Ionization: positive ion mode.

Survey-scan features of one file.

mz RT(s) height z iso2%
605.585 886 1.1e1 - -
530.473 886 1.6e1 - -
578.576 886 1.6e1 - -
621.630 886 1.3e1 - -
466.426 886 1.3e1 - -
524.529 887 1.9e1 - -
538.544 887 1.7e1 - -
618.611 887 1.5e1 - -
616.600 887 1.3e1 - -
574.536 887 1.1e1 - -
551.546 887 1.0e1 - -
522.506 887 2.4e1 - -
540.548 887 2.3e1 - -
142.994 887 2.3e1 - -
564.564 887 2.1e1 - -
552.544 887 1.8e1 - -
494.479 888 1.9e1 - -
125.977 888 1.0e1 - -
466.270 888 1.8e1 - -
704.735 888 1.1e1 - -
102.130 888 1.0e1 - -
492.469 889 1.7e1 - -
506.484 889 1.4e1 - -
338.351 889 1.3e1 - -
507.290 890 1.8e1 - -
158.971 890 1.4e1 - -
634.627 891 2.4e1 - -
520.501 891 1.6e1 - -
648.644 891 1.6e1 - -
630.608 891 1.6e1 - -
553.550 891 1.2e1 - -
662.665 891 1.1e1 - -
146.984 891 1.1e1 - -
245.887 891 3.5e1 - -
142.999 891 2.7e1 - -
606.600 891 2.0e1 - -
504.471 891 1.1e1 - -
534.504 892 2.4e1 - -
540.550 892 2.0e1 - -
610.634 892 1.9e1 - -
564.551 892 1.7e1 - -
518.483 892 1.5e1 - -
658.633 892 1.2e1 - -
639.156 892 1.0e1 - -
637.644 892 1.0e1 - -
554.557 893 2.3e1 - -
498.516 893 1.4e1 - -
523.508 893 1.0e1 - -
664.676 893 1.5e1 - -
525.535 893 1.5e1 - -
621.631 893 1.1e1 - -
927.259 893 9.1e0 - -
241.894 894 2.3e1 - -
466.445 894 1.4e1 - -
593.591 894 1.3e1 - -
548.521 894 2.4e1 - -
498.502 894 1.7e1 - -
137.967 894 1.6e1 - -
478.451 894 1.2e1 - -
245.885 895 4.6e1 - -
562.541 895 2.5e1 - -
594.602 895 2.0e1 - -
480.465 895 1.8e1 - -
928.254 895 1.1e1 - -
560.516 895 1.5e1 - -
642.622 895 1.2e1 - -
530.489 895 9.1e0 - -
186.985 896 4.3e1 - -
522.509 896 2.7e1 - -
576.551 896 2.3e1 - -
482.490 896 1.4e1 - -
481.457 896 1.3e1 - -
223.991 896 2.5e1 - -
566.577 896 2.3e1 - -
591.571 896 1.3e1 - -
662.652 896 1.2e1 - -
284.920 897 4.2e1 - -
648.650 897 1.9e1 - -
256.920 897 1.8e1 - -
511.512 897 1.0e1 - -
313.282 897 3.4e1 - -
520.497 897 2.5e1 - -
592.597 897 2.4e1 - -
622.643 897 2.3e1 - -
138.987 897 1.8e1 - -
518.470 897 1.7e1 - -
569.583 897 1.1e1 - -
524.528 898 2.9e1 - -
636.656 898 1.9e1 - -
125.977 898 1.6e1 - -
551.539 898 1.3e1 - -
245.889 899 4.3e1 - -
544.498 899 1.3e1 - -
609.630 899 1.2e1 - -
552.556 899 3.0e1 - -
508.504 899 2.9e1 - -
110.023 899 2.4e1 - -
138.982 899 1.9e1 - -
311.265 899 1.7e1 - -
452.410 899 1.5e1 - -
526.436 899 1.3e1 - -
527.555 899 1.1e1 - -
521.492 899 1.0e1 - -
284.916 900 4.7e1 - -
620.616 900 2.6e1 - -
633.615 900 1.8e1 - -
560.528 900 1.7e1 - -
113.967 900 1.7e1 - -
676.680 900 1.4e1 - -
537.517 900 1.1e1 - -
730.546 900 9.1e0 - -
927.254 900 9.1e0 - -
610.643 900 2.9e1 - -
634.650 900 2.7e1 - -
256.917 900 2.2e1 - -
550.546 900 2.1e1 - -
113.518 900 1.2e1 - -
640.603 900 1.0e1 - -
182.972 901 4.7e1 - -
562.547 901 2.9e1 - -
618.619 901 2.6e1 - -
286.911 901 2.2e1 - -
506.489 901 1.8e1 - -
131.538 901 1.2e1 - -
580.590 901 2.4e1 - -
117.963 901 2.1e1 - -
337.176 901 1.6e1 - -
663.653 901 1.3e1 - -
609.621 901 1.3e1 - -
494.814 901 1.3e1 - -
547.505 901 1.3e1 - -
391.295 901 1.1e1 - -
534.515 902 2.8e1 - -
520.493 902 2.5e1 - -
146.982 902 2.3e1 - -
576.561 902 2.3e1 - -
504.466 902 1.2e1 - -
510.506 902 2.7e1 - -
540.565 902 2.0e1 - -
674.670 902 1.6e1 - -
158.968 902 1.3e1 - -
466.275 902 1.2e1 - -
354.946 902 1.2e1 - -
546.514 903 2.4e1 - -
482.480 903 2.3e1 - -
140.967 903 1.9e1 - -
624.664 903 1.9e1 - -
526.538 903 1.8e1 - -
113.972 903 1.6e1 - -
514.541 903 1.3e1 - -
470.472 903 1.2e1 - -
466.283 903 1.5e1 - -
492.472 903 1.4e1 - -
648.651 904 2.7e1 - -
590.575 904 2.3e1 - -
637.656 904 1.7e1 - -
602.562 904 1.3e1 - -
518.469 904 1.3e1 - -
167.996 904 1.2e1 - -
606.606 904 3.0e1 - -
492.466 904 1.6e1 - -
101.967 904 1.4e1 - -
525.537 904 1.3e1 - -
102.511 904 1.2e1 - -
521.501 904 1.2e1 - -
245.889 905 4.8e1 - -
453.793 905 2.8e1 - -
146.987 905 2.3e1 - -
586.538 905 1.7e1 - -
564.559 905 3.3e1 - -
541.212 905 2.1e1 - -
715.205 905 1.8e1 - -
649.655 905 1.4e1 - -
589.563 905 9.1e0 - -
620.626 906 2.5e1 - -
568.594 906 2.4e1 - -
270.101 906 1.4e1 - -
609.633 906 1.4e1 - -
615.570 906 1.3e1 - -
756.588 906 1.1e1 - -
201.983 906 1.0e1 - -
560.524 906 2.6e1 - -
313.908 906 2.1e1 - -
539.546 906 1.6e1 - -
258.917 906 1.3e1 - -
535.506 906 1.2e1 - -
357.261 906 1.2e1 - -
172.994 906 1.1e1 - -
100.961 907 2.8e1 - -
566.571 907 2.7e1 - -
244.892 907 2.3e1 - -
633.634 907 1.3e1 - -
536.520 907 3.2e1 - -
311.262 907 1.7e1 - -
533.488 907 1.3e1 - -
385.307 907 1.3e1 - -
619.439 907 9.1e0 - -
101.510 908 3.9e1 - -
660.652 908 2.1e1 - -
619.615 908 1.9e1 - -
